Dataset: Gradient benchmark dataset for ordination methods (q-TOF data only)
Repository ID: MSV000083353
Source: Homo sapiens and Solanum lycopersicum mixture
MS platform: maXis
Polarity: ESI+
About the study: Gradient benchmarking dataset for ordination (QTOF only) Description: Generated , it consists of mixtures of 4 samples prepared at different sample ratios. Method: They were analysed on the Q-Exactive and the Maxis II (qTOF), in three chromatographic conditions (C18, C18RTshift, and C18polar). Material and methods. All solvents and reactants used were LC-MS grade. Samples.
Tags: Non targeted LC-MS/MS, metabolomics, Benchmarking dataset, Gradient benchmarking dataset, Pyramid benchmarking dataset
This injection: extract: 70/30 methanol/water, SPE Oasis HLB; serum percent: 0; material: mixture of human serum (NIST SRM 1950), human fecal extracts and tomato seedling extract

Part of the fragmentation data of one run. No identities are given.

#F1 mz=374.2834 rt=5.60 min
123.043; 100% / 163.076; 15% / 149.060; 11% / 124.047; 9% / 107.049; 6% / 301.181; 6% / 145.064; 5% / 131.049; 5% / 137.061; 4%

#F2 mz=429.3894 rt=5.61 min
149.095; 100% / 189.127; 59% / 175.110; 19% / 150.098; 12% / 203.143; 12% / 190.130; 11% / 165.089; 7% / 174.105; 6% / 161.098; 4% / 161.133; 4%

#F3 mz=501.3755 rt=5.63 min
499.343; 100% / 337.272; 72% / 203.068; 69% / 104.106; 43% / 338.274; 29% / 132.100; 22% / 335.256; 19% / 498.329; 17% / 184.075; 15% / 125.096; 15% / 185.076; 14% / 483.345; 14% / 334.243; 13% / 186.078; 10% / 109.105; 9% / 498.374; 9% / 204.991; 9% / 348.247; 8% / 297.131; 8% / 280.155; 8% / 135.116; 7% / 333.242; 7% / 378.201; 7% / 415.315; 7% / 363.287; 7%

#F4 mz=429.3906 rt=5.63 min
149.095; 100% / 189.128; 72% / 175.111; 25% / 150.097; 22% / 161.134; 18% / 203.143; 15% / 190.130; 15% / 159.113; 9% / 133.103; 8% / 255.212; 8% / 151.078; 7% / 174.106; 7% / 203.117; 7% / 147.120; 7% / 215.178; 6% / 187.146; 6% / 189.164; 6% / 271.215; 5% / 229.126; 5% / 411.370; 5% / 177.160; 5% / 241.193; 5% / 426.407; 5% / 93.066; 4% / 247.178; 4% / 95.084; 4%

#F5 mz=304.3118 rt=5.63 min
212.236; 100% / 91.053; 62% / 213.240; 18% / 92.056; 8% / 121.105; 5% / 134.098; 5% / 95.083; 5%

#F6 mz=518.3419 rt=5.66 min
459.248; 100% / 104.105; 32% / 146.981; 31% / 313.275; 29% / 156.137; 23% / 460.249; 17% / 286.025; 7% / 314.283; 4% / 459.173; 4% / 228.982; 4%

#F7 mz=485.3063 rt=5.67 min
313.274; 100% / 314.278; 17% / 155.011; 11% / 173.020; 7% / 98.983; 6%

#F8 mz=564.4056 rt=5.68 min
129.101; 100% / 292.136; 36% / 171.110; 25% / 467.208; 18% / 130.105; 12% / 153.104; 12% / 449.200; 10% / 498.334; 9% / 523.237; 8% / 251.140; 7% / 521.270; 6% / 228.978; 6% / 175.107; 6% / 246.984; 6% / 497.329; 5% / 154.106; 5% / 189.122; 5% / 531.290; 5% / 275.079; 5% / 562.354; 5% / 335.251; 4% / 192.955; 4% / 137.130; 4% / 131.112; 4% / 119.088; 4% / 149.097; 4%

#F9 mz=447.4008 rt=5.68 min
189.128; 100% / 149.096; 97% / 175.113; 16% / 190.130; 14% / 203.142; 14% / 150.097; 9% / 174.104; 7% / 411.357; 5% / 176.114; 4%

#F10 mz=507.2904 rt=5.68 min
195.002; 100% / 313.273; 89% / 176.993; 43% / 269.038; 24% / 314.274; 22% / 415.224; 18% / 433.232; 14% / 184.072; 13% / 104.107; 6% / 95.085; 5% / 203.145; 5% / 505.359; 5% / 313.228; 5% / 189.139; 5% / 245.154; 5% / 288.123; 4% / 191.107; 4% / 416.232; 4% / 353.277; 4% / 133.106; 4%

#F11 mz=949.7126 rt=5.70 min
313.273; 100% / 487.377; 38% / 314.276; 20% / 189.128; 19% / 149.095; 12% / 449.270; 9% / 411.362; 7% / 315.278; 5% / 488.388; 4% / 190.129; 4%

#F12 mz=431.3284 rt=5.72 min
149.095; 100% / 189.126; 64% / 145.060; 28% / 161.133; 18% / 150.100; 18% / 273.220; 17% / 175.111; 15% / 255.211; 14% / 280.263; 12% / 106.050; 12% / 190.130; 11% / 121.099; 11% / 116.034; 9% / 174.104; 8% / 203.144; 7% / 149.072; 7% / 269.192; 7% / 119.082; 7% / 413.302; 7% / 149.135; 6% / 133.103; 6% / 145.101; 6% / 199.148; 6% / 233.223; 6% / 397.313; 6% / 135.112; 5% / 173.131; 5% / 215.178; 5%

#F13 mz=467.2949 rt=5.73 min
149.096; 100% / 189.127; 90% / 313.273; 41% / 155.010; 16% / 203.143; 14% / 190.130; 14% / 150.100; 13% / 175.113; 11% / 174.102; 9% / 98.983; 9% / 121.100; 6% / 465.294; 4%

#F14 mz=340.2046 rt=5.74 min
131.048; 100% / 112.076; 78% / 164.107; 41% / 103.054; 31% / 138.090; 28% / 161.060; 25% / 179.130; 22% / 132.052; 20% / 180.136; 10% / 113.077; 8% / 178.123; 7% / 227.107; 7% / 150.090; 7% / 117.068; 5% / 162.064; 4% / 237.113; 4% / 123.028; 4%

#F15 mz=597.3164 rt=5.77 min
286.144; 100% / 201.054; 74% / 227.071; 71% / 287.146; 22% / 312.158; 22% / 135.042; 14% / 169.064; 14% / 202.057; 13% / 199.074; 12% / 228.073; 10% / 197.061; 9% / 112.076; 7% / 141.068; 6% / 288.149; 4%

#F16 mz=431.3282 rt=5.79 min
145.060; 100% / 106.049; 51% / 280.265; 32% / 116.032; 25% / 251.237; 22% / 233.226; 18% / 97.101; 12% / 163.073; 11% / 135.117; 11% / 149.131; 10% / 146.065; 10% / 298.272; 10% / 121.100; 9% / 149.095; 8% / 395.286; 8% / 109.099; 7% / 255.213; 7% / 189.126; 6% / 326.268; 6% / 111.117; 6% / 224.199; 6% / 252.240; 5% / 252.267; 5% / 163.147; 4% / 299.271; 4% / 117.067; 4% / 281.270; 4%

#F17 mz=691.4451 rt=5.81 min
257.152; 100% / 357.204; 73% / 258.155; 18% / 358.206; 17% / 275.162; 11% / 123.040; 5% / 235.167; 5%

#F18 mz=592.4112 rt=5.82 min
217.129; 100% / 199.119; 26% / 182.092; 13% / 157.098; 11% / 320.140; 9% / 200.105; 8% / 218.130; 8% / 261.095; 6% / 158.083; 5% / 154.095; 4% / 115.086; 4%

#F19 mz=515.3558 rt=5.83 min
497.324; 100% / 498.323; 32% / 499.336; 11% / 479.307; 9% / 513.354; 8%

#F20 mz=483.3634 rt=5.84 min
339.290; 100% / 340.291; 47% / 313.272; 27% / 165.092; 19% / 166.097; 19% / 308.294; 19% / 173.021; 17% / 121.100; 12% / 109.097; 11% / 341.298; 9% / 155.011; 8% / 265.253; 8% / 248.245; 7% / 475.208; 7% / 309.294; 7% / 161.100; 6% / 151.074; 6% / 193.051; 6% / 151.151; 6% / 331.220; 6% / 123.043; 5% / 138.106; 5% / 232.146; 5% / 480.294; 5% / 187.151; 5% / 249.152; 5% / 143.088; 5% / 125.130; 5%

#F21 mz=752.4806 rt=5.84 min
308.092; 100% / 179.049; 52% / 165.091; 27% / 233.060; 18% / 309.095; 16% / 162.022; 11% / 427.358; 9% / 310.089; 5%

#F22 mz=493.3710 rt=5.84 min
165.090; 100% / 205.124; 26% / 184.072; 24% / 137.095; 12% / 177.089; 11% / 203.110; 10% / 166.095; 9% / 104.108; 9% / 439.311; 7% / 191.103; 7% / 149.096; 6% / 189.089; 6% / 217.117; 6% / 179.107; 5% / 219.149; 5% / 175.111; 5% / 151.079; 5% / 199.106; 5% / 411.333; 4% / 175.148; 4% / 192.118; 4%

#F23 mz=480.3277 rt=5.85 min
339.289; 100% / 165.091; 75% / 340.293; 23% / 308.296; 21% / 166.096; 12% / 309.298; 6% / 265.253; 5% / 155.011; 5% / 109.100; 4%

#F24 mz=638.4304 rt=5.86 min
152.070; 100% / 134.059; 90% / 135.062; 12% / 205.160; 12% / 635.395; 8% / 636.400; 8% / 187.149; 7% / 116.052; 6% / 189.167; 6% / 223.175; 5% / 203.138; 5% / 177.162; 5% / 231.138; 4% / 427.287; 4%

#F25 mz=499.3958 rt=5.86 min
459.248; 100% / 469.365; 99% / 337.271; 79% / 475.215; 74% / 415.317; 63% / 165.092; 52% / 339.289; 41% / 184.073; 40% / 195.003; 39% / 470.366; 32% / 497.327; 20% / 476.220; 18% / 497.365; 18% / 441.234; 17% / 202.019; 16% / 339.226; 16% / 385.311; 15% / 264.267; 12% / 481.362; 12% / 187.075; 11% / 187.042; 10% / 246.987; 10% / 496.342; 9% / 176.994; 9% / 335.255; 9% / 191.181; 8% / 184.009; 8% / 151.077; 8%

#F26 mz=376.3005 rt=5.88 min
123.043; 100% / 163.075; 23% / 149.060; 19% / 107.049; 12% / 303.193; 11% / 145.066; 11% / 124.048; 9% / 151.077; 7% / 147.078; 7% / 177.089; 7% / 191.179; 6% / 95.085; 4% / 161.058; 4% / 288.269; 4%

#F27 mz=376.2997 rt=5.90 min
123.043; 100% / 163.076; 16% / 149.059; 11% / 303.195; 7% / 107.048; 7% / 124.047; 6% / 147.081; 5% / 137.060; 4%

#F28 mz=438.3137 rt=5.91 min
266.284; 100% / 284.295; 25% / 267.288; 20% / 285.298; 6% / 364.258; 5%

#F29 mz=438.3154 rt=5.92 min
266.284; 100% / 284.295; 23% / 267.287; 18% / 364.263; 4% / 155.011; 4%

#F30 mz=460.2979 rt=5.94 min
165.091; 100% / 417.242; 37% / 176.990; 25% / 205.122; 20% / 149.098; 11% / 201.133; 10% / 217.193; 10% / 177.090; 9% / 159.118; 9% / 135.117; 9% / 151.074; 9% / 161.132; 9% / 189.124; 9% / 133.102; 8% / 175.106; 8% / 457.322; 8% / 399.224; 7% / 121.098; 7% / 109.101; 7% / 165.064; 7% / 166.088; 7% / 418.245; 6% / 175.149; 6% / 119.089; 6% / 190.960; 6% / 458.338; 6% / 215.173; 6% / 203.183; 6%

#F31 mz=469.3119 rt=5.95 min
155.010; 100% / 98.983; 36% / 327.289; 12% / 189.126; 10% / 190.132; 8% / 150.098; 7% / 173.021; 7% / 149.092; 6% / 229.046; 6% / 467.291; 6% / 328.293; 5%

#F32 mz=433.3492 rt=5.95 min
289.217; 100% / 273.222; 82% / 161.132; 47% / 255.212; 43% / 283.241; 38% / 301.255; 35% / 147.117; 32% / 189.164; 27% / 415.318; 26% / 271.205; 25% / 107.085; 24% / 274.227; 21% / 177.163; 19% / 290.216; 17% / 253.193; 17% / 159.113; 16% / 217.161; 15% / 187.142; 15% / 213.166; 15% / 163.150; 14% / 121.102; 13% / 175.146; 13% / 145.101; 12% / 173.127; 11% / 95.084; 11% / 149.094; 10% / 135.112; 10% / 137.131; 10%

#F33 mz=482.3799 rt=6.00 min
184.073; 100% / 104.105; 63% / 165.090; 26% / 125.000; 22% / 149.096; 13% / 86.096; 7% / 185.076; 6% / 105.108; 5% / 166.096; 5% / 205.122; 4%

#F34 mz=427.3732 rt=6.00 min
149.095; 100% / 175.147; 45% / 189.163; 40% / 201.165; 34% / 205.157; 31% / 159.117; 30% / 161.132; 29% / 173.130; 29% / 147.117; 28% / 121.101; 27% / 187.148; 25% / 189.128; 25% / 215.179; 25% / 145.101; 24% / 133.101; 22% / 177.164; 21% / 107.086; 19% / 193.160; 19% / 119.083; 18% / 203.180; 18% / 105.069; 15% / 95.085; 14% / 109.100; 14% / 219.177; 13% / 149.134; 13% / 150.096; 12% / 207.169; 11% / 111.078; 10%

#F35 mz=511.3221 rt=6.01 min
339.289; 100% / 340.291; 24% / 155.010; 17% / 98.983; 7% / 173.020; 7% / 135.116; 6% / 121.099; 5% / 265.251; 4%

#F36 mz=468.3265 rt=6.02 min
327.289; 100% / 149.096; 86% / 189.128; 83% / 155.010; 55% / 201.163; 39% / 98.984; 29% / 189.165; 29% / 149.133; 28% / 135.116; 22% / 175.151; 21% / 187.148; 20% / 205.161; 19% / 193.157; 19% / 203.181; 19% / 177.165; 18% / 161.131; 18% / 296.297; 17% / 328.296; 17% / 150.097; 16% / 145.102; 16% / 190.131; 15% / 175.110; 14% / 163.150; 13% / 215.180; 12% / 121.101; 11% / 159.117; 11% / 203.136; 11% / 147.114; 10%

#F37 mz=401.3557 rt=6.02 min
149.095; 100% / 189.126; 18% / 121.099; 12% / 383.330; 11% / 147.115; 9% / 161.134; 8% / 215.182; 8% / 145.099; 8% / 159.117; 8% / 175.114; 8% / 150.097; 7% / 213.164; 7% / 187.147; 7% / 157.101; 7% / 365.316; 7% / 107.085; 7% / 219.211; 6% / 257.189; 6% / 133.098; 6% / 116.971; 5% / 149.987; 5% / 253.197; 5% / 105.070; 5% / 115.962; 5% / 217.149; 4% / 384.338; 4% / 175.147; 4% / 93.071; 4%

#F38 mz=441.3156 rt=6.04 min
425.346; 100% / 189.166; 72% / 173.132; 62% / 165.090; 59% / 161.130; 58% / 159.114; 55% / 147.111; 55% / 199.150; 51% / 367.296; 51% / 95.083; 47% / 121.100; 46% / 149.096; 45% / 119.084; 44% / 175.151; 42% / 105.073; 41% / 217.161; 38% / 193.161; 36% / 145.099; 36% / 201.163; 35% / 219.175; 35% / 107.084; 35% / 133.097; 33% / 149.133; 33% / 171.118; 33% / 191.143; 32% / 439.313; 32% / 423.287; 32% / 407.324; 31%

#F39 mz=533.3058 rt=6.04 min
195.003; 100% / 339.289; 50% / 176.993; 34% / 269.037; 14% / 441.234; 12% / 515.280; 8% / 340.297; 7% / 379.280; 5% / 121.102; 4% / 104.100; 4% / 531.365; 4%

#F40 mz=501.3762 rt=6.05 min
499.373; 100% / 469.361; 15% / 255.190; 12% / 498.327; 7% / 338.270; 6% / 163.065; 6% / 354.205; 6% / 259.185; 6% / 443.243; 6% / 192.081; 6% / 215.907; 6% / 470.367; 5% / 107.092; 5% / 339.287; 5% / 195.119; 5% / 84.007; 4% / 444.261; 4% / 160.036; 4% / 164.121; 4%

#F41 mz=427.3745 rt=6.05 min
149.096; 100% / 189.126; 44% / 165.091; 32% / 203.141; 22% / 145.100; 16% / 175.112; 16% / 201.161; 15% / 149.134; 15% / 147.112; 14% / 205.161; 14% / 203.106; 13% / 215.178; 12% / 189.170; 12% / 121.100; 12% / 133.103; 12% / 135.115; 11% / 177.161; 11% / 107.086; 11% / 109.097; 10% / 121.065; 10% / 167.076; 9% / 95.083; 8% / 188.120; 8% / 150.097; 8% / 105.065; 8% / 322.312; 8% / 151.037; 6% / 112.990; 6%

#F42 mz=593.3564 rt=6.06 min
301.155; 100% / 180.102; 41% / 302.157; 22% / 308.126; 12% / 181.105; 4%

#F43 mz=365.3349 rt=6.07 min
211.148; 100% / 252.188; 60% / 283.241; 58% / 171.116; 55% / 170.108; 55% / 196.126; 38% / 184.122; 35% / 297.257; 34% / 237.163; 33% / 169.102; 28% / 197.132; 25% / 155.086; 25% / 210.141; 22% / 309.254; 21% / 183.117; 21% / 182.112; 19% / 129.069; 18% / 143.085; 18% / 284.245; 17% / 145.101; 15% / 195.116; 15% / 253.192; 15% / 185.131; 14% / 323.273; 12% / 212.151; 11% / 141.069; 10% / 131.084; 9% / 223.146; 9%

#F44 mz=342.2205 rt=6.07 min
135.043; 100% / 136.046; 12% / 229.124; 11% / 131.049; 10% / 138.092; 9% / 161.060; 9% / 199.111; 8% / 112.076; 6% / 157.061; 6% / 103.051; 5% / 105.070; 4% / 187.077; 4%

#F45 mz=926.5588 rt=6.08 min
371.140; 100% / 484.221; 97% / 597.307; 54% / 668.338; 44% / 456.229; 35% / 343.143; 27% / 598.304; 24% / 739.378; 24% / 485.228; 23% / 274.087; 22% / 339.290; 19% / 171.112; 18% / 669.349; 16% / 372.143; 14% / 211.141; 14% / 359.225; 13% / 491.275; 13% / 483.296; 13% / 260.160; 12% / 203.138; 12% / 810.430; 12% / 183.148; 12% / 143.118; 11% / 457.229; 10% / 313.189; 9% / 324.226; 9% / 683.407; 9% / 242.150; 9%

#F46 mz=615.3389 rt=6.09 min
315.165; 100% / 202.084; 91% / 327.167; 38% / 316.171; 27% / 148.073; 23% / 311.144; 17% / 203.089; 10% / 323.138; 8% / 125.058; 6% / 613.419; 5% / 328.160; 5% / 345.239; 5% / 283.173; 4% / 313.184; 4% / 486.484; 4%

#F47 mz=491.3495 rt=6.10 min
202.053; 100% / 251.029; 74% / 156.047; 56% / 176.992; 53% / 195.002; 41% / 219.078; 32% / 116.070; 22% / 155.008; 19% / 399.228; 16% / 149.130; 13% / 135.117; 9% / 203.056; 9% / 339.291; 8% / 115.038; 8% / 190.967; 7% / 488.367; 7% / 105.067; 7% / 165.093; 7% / 327.289; 6% / 121.102; 6% / 147.118; 6% / 255.213; 5% / 137.135; 5% / 109.098; 5% / 190.169; 5% / 98.863; 5% / 489.326; 5% / 246.989; 5%

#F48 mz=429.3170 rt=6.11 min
411.290; 100% / 267.172; 40% / 393.279; 38% / 315.229; 36% / 285.184; 28% / 229.159; 27% / 149.097; 24% / 297.222; 23% / 412.294; 22% / 185.133; 20% / 181.121; 19% / 173.098; 18% / 159.080; 18% / 107.085; 17% / 183.117; 16% / 133.101; 16% / 165.127; 16% / 187.150; 15% / 145.099; 15% / 199.146; 14% / 243.175; 14% / 125.093; 13% / 109.063; 13% / 171.116; 13% / 394.283; 12% / 295.208; 12% / 163.109; 12% / 249.166; 11%

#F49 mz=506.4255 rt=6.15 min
104.106; 100% / 132.101; 28% / 503.364; 6% / 105.109; 5%

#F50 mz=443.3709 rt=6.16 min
165.090; 100% / 205.120; 20% / 149.096; 19% / 109.101; 16% / 189.164; 14% / 133.099; 13% / 203.106; 13% / 203.180; 12% / 161.129; 11% / 149.131; 11% / 163.150; 9% / 187.147; 9% / 189.087; 9% / 204.107; 8% / 425.341; 8% / 123.112; 8% / 135.116; 7% / 207.176; 7% / 215.181; 7% / 191.102; 7% / 177.096; 7% / 211.143; 7% / 219.140; 7% / 206.129; 7% / 105.066; 6% / 107.082; 6% / 175.100; 6% / 166.096; 6%

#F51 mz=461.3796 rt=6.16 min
165.090; 100% / 205.121; 13% / 166.098; 12% / 177.089; 11% / 231.135; 11% / 191.104; 10% / 151.071; 10% / 149.095; 9% / 123.116; 9% / 217.121; 9% / 187.147; 9% / 187.114; 8% / 145.101; 8% / 175.110; 8% / 431.250; 8% / 207.172; 8% / 201.171; 7% / 133.101; 7% / 95.086; 7% / 167.069; 7% / 231.166; 6% / 135.117; 6% / 147.117; 6% / 185.137; 6% / 91.054; 6% / 410.335; 6% / 205.155; 6% / 173.133; 6%
